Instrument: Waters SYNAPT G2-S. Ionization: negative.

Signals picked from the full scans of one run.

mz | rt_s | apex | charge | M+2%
529.427 | 583 | 1.5e2 | - | -
1018.664 | 583 | 1.4e2 | - | -
278.141 | 583 | 1.4e2 | - | -
267.233 | 583 | 1.0e2 | - | -
281.175 | 586 | 2.3e2 | - | -
716.478 | 586 | 2.0e2 | - | -
387.287 | 586 | 2.0e2 | - | -
263.165 | 586 | 1.9e2 | - | -
331.121 | 586 | 1.8e2 | - | -
333.208 | 586 | 1.8e2 | - | -
160.976 | 586 | 1.8e2 | - | -
113.926 | 586 | 1.8e2 | - | -
240.028 | 586 | 1.5e2 | - | -
291.082 | 586 | 1.3e2 | - | -
193.088 | 589 | 1.7e2 | - | -
411.183 | 589 | 1.5e2 | - | -
357.165 | 589 | 1.4e2 | - | -
179.001 | 589 | 1.2e2 | - | -
424.178 | 592 | 2.7e2 | - | -
151.040 | 592 | 2.7e2 | - | -
499.365 | 592 | 1.9e2 | - | -
517.390 | 592 | 1.8e2 | - | -
197.027 | 592 | 1.6e2 | - | -
429.154 | 592 | 1.6e2 | - | -
505.356 | 592 | 1.4e2 | - | -
287.223 | 592 | 1.4e2 | - | -
238.932 | 592 | 1.4e2 | - | -
439.379 | 592 | 1.4e2 | - | -
653.500 | 595 | 2.2e2 | - | -
1031.578 | 595 | 2.2e2 | - | -
238.072 | 595 | 1.9e2 | - | -
485.275 | 595 | 1.5e2 | - | -
251.018 | 595 | 1.4e2 | - | -
466.304 | 598 | 2.4e2 | - | -
164.895 | 598 | 1.6e2 | - | -
310.150 | 598 | 1.6e2 | - | -
325.142 | 598 | 1.6e2 | - | -
237.112 | 598 | 1.6e2 | - | -
323.153 | 598 | 1.3e2 | - | -
129.976 | 601 | 2.1e2 | - | -
353.165 | 601 | 2.0e2 | - | -
598.511 | 601 | 1.9e2 | - | -
229.090 | 601 | 1.8e2 | - | -
467.307 | 601 | 1.7e2 | - | -
341.144 | 601 | 1.4e2 | - | -
627.410 | 601 | 1.3e2 | - | -
378.919 | 604 | 2.2e2 | - | -
295.155 | 604 | 1.8e2 | - | -
384.937 | 604 | 1.1e2 | - | -
351.183 | 607 | 2.0e2 | - | -
86.986 | 607 | 1.8e2 | - | -
196.984 | 607 | 1.5e2 | - | -
943.644 | 607 | 1.5e2 | - | -
951.679 | 607 | 1.4e2 | - | -
380.163 | 607 | 1.2e2 | - | -
806.410 | 612 | 2.1e2 | - | -
269.176 | 612 | 2.0e2 | - | -
210.078 | 612 | 1.5e2 | - | -
181.052 | 612 | 1.5e2 | - | -
354.204 | 612 | 1.2e2 | - | -
333.114 | 612 | 1.1e2 | - | -
313.202 | 615 | 2.3e2 | - | -
658.401 | 615 | 2.0e2 | - | -
377.161 | 615 | 1.9e2 | - | -
223.121 | 615 | 1.7e2 | - | -
327.255 | 615 | 1.6e2 | - | -
273.013 | 615 | 1.6e2 | - | -
214.051 | 615 | 1.4e2 | - | -
435.279 | 615 | 1.1e2 | - | -
223.007 | 618 | 2.3e2 | - | -
180.912 | 618 | 1.8e2 | - | -
292.986 | 618 | 1.7e2 | - | -
239.063 | 618 | 1.6e2 | - | -
367.215 | 618 | 1.4e2 | - | -
101.934 | 621 | 2.4e2 | - | -
171.103 | 621 | 2.0e2 | - | -
395.317 | 621 | 1.8e2 | - | -
183.103 | 621 | 1.7e2 | - | -
197.021 | 621 | 1.7e2 | - | -
222.040 | 621 | 1.7e2 | - | -
293.143 | 621 | 1.6e2 | - | -
565.324 | 621 | 1.4e2 | - | -
280.966 | 621 | 1.3e2 | - | -
143.988 | 621 | 1.2e2 | - | -
668.519 | 624 | 2.5e2 | - | -
806.415 | 624 | 2.1e2 | - | -
210.041 | 624 | 1.9e2 | - | -
517.390 | 624 | 1.8e2 | - | -
571.349 | 624 | 1.8e2 | - | -
223.030 | 624 | 1.6e2 | - | -
669.458 | 624 | 1.6e2 | - | -
485.219 | 624 | 1.2e2 | - | -
206.011 | 624 | 1.2e2 | - | -
223.028 | 627 | 1.7e2 | - | -
283.153 | 627 | 1.6e2 | - | -
129.976 | 627 | 1.6e2 | - | -
295.179 | 627 | 1.5e2 | - | -
298.956 | 627 | 1.5e2 | - | -
381.196 | 630 | 1.8e2 | - | -
220.147 | 630 | 1.8e2 | - | -
